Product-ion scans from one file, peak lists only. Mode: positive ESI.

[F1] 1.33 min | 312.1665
    mz 60.0563 abund 100
    mz 104.0715 abund 93

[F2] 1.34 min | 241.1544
    mz 58.0659 abund 18
    mz 94.0656 abund 31
    mz 138.9642 abund 46
    mz 156.9747 abund 100
    mz 180.9749 abund 95

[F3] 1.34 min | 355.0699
    mz 61.0111 abund 42
    mz 105.0732 abund 100
    mz 234.9084 abund 30
    mz 266.9994 abund 60

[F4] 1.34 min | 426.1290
    mz 85.0289 abund 100
    mz 153.0390 abund 26
    mz 185.0298 abund 26
    mz 245.0506 abund 39
    mz 264.0765 abund 78

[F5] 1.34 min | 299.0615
    mz 69.6313 abund 8
    mz 225.0430 abund 14
    mz 281.0491 abund 31
    mz 283.0298 abund 100

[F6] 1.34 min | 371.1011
    mz 73.0474 abund 100
    mz 285.0095 abund 62

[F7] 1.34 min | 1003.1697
    mz 77.4766 abund 63
    mz 97.7497 abund 60
    mz 222.8302 abund 100
    mz 681.0824 abund 72

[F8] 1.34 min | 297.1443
    mz 138.0550 abund 100

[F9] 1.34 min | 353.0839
    mz 61.0290 abund 7
    mz 97.0288 abund 6
    mz 182.0337 abund 12
    mz 242.0552 abund 8
    mz 272.0652 abund 100

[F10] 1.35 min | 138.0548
    mz 86.1564 abund 50
    mz 100.6906 abund 48
    mz 138.0549 abund 100

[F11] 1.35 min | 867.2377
    mz 205.7800 abund 100

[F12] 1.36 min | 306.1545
    mz 57.5329 abund 7
    mz 84.0813 abund 100
    mz 102.0553 abund 18

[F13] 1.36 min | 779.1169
    mz 188.8917 abund 100

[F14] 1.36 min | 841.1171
    mz 223.7907 abund 100

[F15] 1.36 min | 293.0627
    mz 70.0657 abund 100
    mz 117.5756 abund 79

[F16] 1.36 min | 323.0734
    mz 81.3314 abund 36
    mz 161.1004 abund 100

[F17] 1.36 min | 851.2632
    mz 78.6243 abund 75
    mz 95.9099 abund 100
    mz 188.6403 abund 82

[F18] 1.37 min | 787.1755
    mz 118.5874 abund 85
    mz 161.3504 abund 100

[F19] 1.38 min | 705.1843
    mz 457.1078 abund 8
    mz 543.1327 abund 100

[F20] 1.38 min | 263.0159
    mz 70.0292 abund 100
    mz 74.0242 abund 74
    mz 88.0399 abund 58
    mz 104.1069 abund 66

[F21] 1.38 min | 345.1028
    mz 55.0184 abund 13
    mz 61.0290 abund 49
    mz 73.0290 abund 100
    mz 123.0290 abund 17
    mz 143.0190 abund 61
    mz 153.0397 abund 51
    mz 167.0187 abund 21
    mz 173.0295 abund 51
    mz 218.0681 abund 28
    mz 257.0504 abund 19
    mz 315.0494 abund 10

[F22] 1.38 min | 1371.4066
    mz 145.6084 abund 48
    mz 220.9402 abund 100

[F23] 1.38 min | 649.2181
    mz 57.1809 abund 81
    mz 91.0391 abund 100

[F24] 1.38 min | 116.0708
    mz 70.0658 abund 100

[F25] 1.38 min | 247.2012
    mz 98.9846 abund 11
    mz 104.1074 abund 100

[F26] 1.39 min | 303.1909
    mz 144.1019 abund 100

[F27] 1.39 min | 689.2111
    mz 120.9068 abund 49
    mz 467.1354 abund 100

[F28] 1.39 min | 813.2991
    mz 77.6096 abund 20
    mz 215.5309 abund 100

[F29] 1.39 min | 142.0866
    mz 54.9100 abund 80
    mz 64.9958 abund 90
    mz 74.7601 abund 82
    mz 100.7688 abund 100

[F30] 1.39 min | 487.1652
    mz 73.0289 abund 18
    mz 85.0289 abund 100

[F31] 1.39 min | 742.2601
    mz 167.9560 abund 100

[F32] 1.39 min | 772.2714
    mz 57.4773 abund 99
    mz 112.8553 abund 100

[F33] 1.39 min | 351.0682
    mz 108.4293 abund 90
    mz 230.1093 abund 100

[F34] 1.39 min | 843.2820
    mz 94.4078 abund 74
    mz 153.1541 abund 100
    mz 184.9356 abund 87

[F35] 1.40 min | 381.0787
    mz 67.8793 abund 39
    mz 148.1737 abund 40
    mz 216.9930 abund 100

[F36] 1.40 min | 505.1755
    mz 61.0292 abund 100
    mz 145.0489 abund 76

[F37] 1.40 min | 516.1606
    mz 69.0341 abund 100
    mz 145.0495 abund 55
    mz 234.0653 abund 80
    mz 255.0712 abund 43

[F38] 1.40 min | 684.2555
    mz 91.1619 abund 100

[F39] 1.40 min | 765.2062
    mz 118.9056 abund 92
    mz 178.2552 abund 90
    mz 200.7440 abund 100

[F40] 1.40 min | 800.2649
    mz 159.9864 abund 100

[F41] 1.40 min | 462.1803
    mz 74.0605 abund 100

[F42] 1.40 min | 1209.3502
    mz 125.9397 abund 77
    mz 177.1139 abund 81
    mz 220.4823 abund 98
    mz 223.8051 abund 100

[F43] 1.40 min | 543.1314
    mz 82.1959 abund 93
    mz 233.4658 abund 100

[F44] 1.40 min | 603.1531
    mz 64.4825 abund 84
    mz 87.5750 abund 91
    mz 91.0396 abund 96
    mz 98.3851 abund 70
    mz 98.4888 abund 67
    mz 117.8614 abund 85
    mz 124.2090 abund 78
    mz 163.0611 abund 100

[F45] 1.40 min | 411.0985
    mz 72.0521 abund 49
    mz 147.0147 abund 100
    mz 173.0311 abund 91
    mz 215.0423 abund 67
    mz 227.0413 abund 97

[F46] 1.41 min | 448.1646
    mz 73.0474 abund 100

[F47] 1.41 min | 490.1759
    mz 84.0450 abund 100
    mz 102.0554 abund 26
    mz 130.0499 abund 37
    mz 148.0605 abund 85
    mz 195.2177 abund 13
    mz 370.1522 abund 17
    mz 458.5187 abund 14

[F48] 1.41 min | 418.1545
    mz 60.0451 abund 100
    mz 69.0340 abund 83

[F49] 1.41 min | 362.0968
    mz 61.0290 abund 46
    mz 69.0341 abund 91
    mz 73.0291 abund 79
    mz 127.0394 abund 61
    mz 158.9966 abund 100
    mz 182.0339 abund 62
    mz 261.0276 abund 59

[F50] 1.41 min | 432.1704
    mz 57.6413 abund 45
    mz 90.0556 abund 100

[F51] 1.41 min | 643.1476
    mz 82.2032 abund 100
    mz 207.2819 abund 87

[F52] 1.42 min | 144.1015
    mz 61.5357 abund 91
    mz 78.6618 abund 100

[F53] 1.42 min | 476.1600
    mz 72.6720 abund 12
    mz 74.0244 abund 97
    mz 88.0400 abund 100

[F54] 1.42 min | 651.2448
    mz 89.9735 abund 100

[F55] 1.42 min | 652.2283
    mz 84.0448 abund 100
    mz 148.0603 abund 92

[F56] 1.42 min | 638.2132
    mz 58.2518 abund 100
    mz 181.2977 abund 98

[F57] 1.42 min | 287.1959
    mz 125.7518 abund 100

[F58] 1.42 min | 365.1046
    mz 165.1614 abund 100

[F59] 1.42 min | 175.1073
    mz 60.0562 abund 100
    mz 116.0707 abund 65

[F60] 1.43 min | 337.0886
    mz 60.6293 abund 41
    mz 68.3168 abund 44
    mz 98.9846 abund 54
    mz 143.0186 abund 42
    mz 145.0351 abund 100

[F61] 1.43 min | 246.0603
    mz 72.0450 abund 15
    mz 82.0293 abund 12
    mz 102.0554 abund 17
    mz 128.0343 abund 100
    mz 138.0551 abund 9
    mz 170.0444 abund 6

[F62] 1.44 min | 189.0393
    mz 81.0706 abund 42
    mz 95.0860 abund 23
    mz 101.0237 abund 76
    mz 119.0858 abund 60
    mz 157.0137 abund 100

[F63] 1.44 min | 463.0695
    mz 138.9641 abund 34
    mz 173.0297 abund 18
    mz 185.0295 abund 29
    mz 228.9962 abund 38
    mz 274.8386 abund 19
    mz 283.0065 abund 100
    mz 343.0278 abund 25

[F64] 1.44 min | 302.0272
    mz 75.2547 abund 92
    mz 135.6444 abund 100

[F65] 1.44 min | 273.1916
    mz 69.0339 abund 10
    mz 111.0442 abund 5
    mz 130.0977 abund 100
    mz 216.9839 abund 6

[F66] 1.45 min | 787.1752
    mz 74.0714 abund 40
    mz 146.5029 abund 45
    mz 217.3621 abund 100

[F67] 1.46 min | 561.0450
    mz 159.4749 abund 12
    mz 180.9747 abund 100
    mz 228.9959 abund 28
    mz 283.0052 abund 17

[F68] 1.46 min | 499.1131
    mz 101.0088 abund 34
    mz 127.0240 abund 43
    mz 143.0188 abund 58
    mz 173.0291 abund 49
    mz 217.0191 abund 100

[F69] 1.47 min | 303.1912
    mz 71.0501 abund 92
    mz 131.0186 abund 100

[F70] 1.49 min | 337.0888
    mz 79.2231 abund 61
    mz 98.9847 abund 61
    mz 145.0346 abund 100
    mz 173.0302 abund 78

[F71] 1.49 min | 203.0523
    mz 55.0549 abund 5
    mz 68.9827 abund 33
    mz 103.0244 abund 60
    mz 105.0702 abund 16
    mz 113.0087 abund 18
    mz 129.0036 abund 5
    mz 143.0188 abund 7
    mz 158.0809 abund 9
    mz 193.0195 abund 14
    mz 203.0526 abund 100

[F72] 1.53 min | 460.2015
    mz 72.0814 abund 100

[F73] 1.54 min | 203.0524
    mz 67.0548 abund 37
    mz 81.0704 abund 50
    mz 86.9930 abund 39
    mz 95.0858 abund 100
    mz 123.1168 abund 11
    mz 147.0131 abund 14
    mz 161.0955 abund 11
    mz 193.0188 abund 32

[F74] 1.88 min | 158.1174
    mz 84.0446 abund 30
    mz 95.0494 abund 100

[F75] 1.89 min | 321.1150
    mz 107.4036 abund 82
    mz 205.2773 abund 100

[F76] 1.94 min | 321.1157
    mz 154.6982 abund 35
    mz 216.7993 abund 100
    mz 220.7137 abund 35

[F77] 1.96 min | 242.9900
    mz 70.7737 abund 31
    mz 98.9847 abund 44
    mz 178.0843 abund 40
    mz 229.0026 abund 100

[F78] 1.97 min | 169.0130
    mz 123.0079 abund 100

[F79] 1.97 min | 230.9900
    mz 56.9654 abund 100
    mz 88.0394 abund 85

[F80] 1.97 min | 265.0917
    mz 81.4918 abund 53
    mz 95.0133 abund 100
    mz 140.8408 abund 47
    mz 170.9149 abund 57

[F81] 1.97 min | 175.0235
    mz 70.0657 abund 100
    mz 102.0551 abund 8
    mz 130.0973 abund 15
    mz 139.0027 abund 22

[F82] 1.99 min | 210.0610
    mz 105.5980 abund 99
    mz 145.6105 abund 100

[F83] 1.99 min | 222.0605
    mz 69.0703 abund 54
    mz 81.0703 abund 57
    mz 91.0577 abund 72
    mz 107.0855 abund 100
    mz 109.1008 abund 87
    mz 143.0336 abund 71
    mz 153.0903 abund 85
    mz 194.1609 abund 74

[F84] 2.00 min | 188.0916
    mz 129.0548 abund 7
    mz 146.0813 abund 100

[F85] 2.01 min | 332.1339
    mz 61.0289 abund 23
    mz 106.0653 abund 30
    mz 136.0755 abund 100
    mz 170.0810 abund 66

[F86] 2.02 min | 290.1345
    mz 84.0449 abund 100
    mz 130.0497 abund 22

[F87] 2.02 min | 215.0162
    mz 62.1845 abund 100

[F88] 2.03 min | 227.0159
    mz 84.0813 abund 20
    mz 227.0164 abund 100

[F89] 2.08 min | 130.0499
    mz 54.3670 abund 10
    mz 70.2410 abund 12
    mz 84.0449 abund 100

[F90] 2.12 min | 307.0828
    mz 74.0064 abund 18
    mz 76.0221 abund 53
    mz 109.0526 abund 12
    mz 116.0167 abund 19
    mz 140.0166 abund 22
    mz 160.0057 abund 9
    mz 162.0215 abund 33
    mz 231.0436 abund 100
    mz 290.0569 abund 10

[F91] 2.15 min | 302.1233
    mz 68.6275 abund 100
    mz 103.0515 abund 86
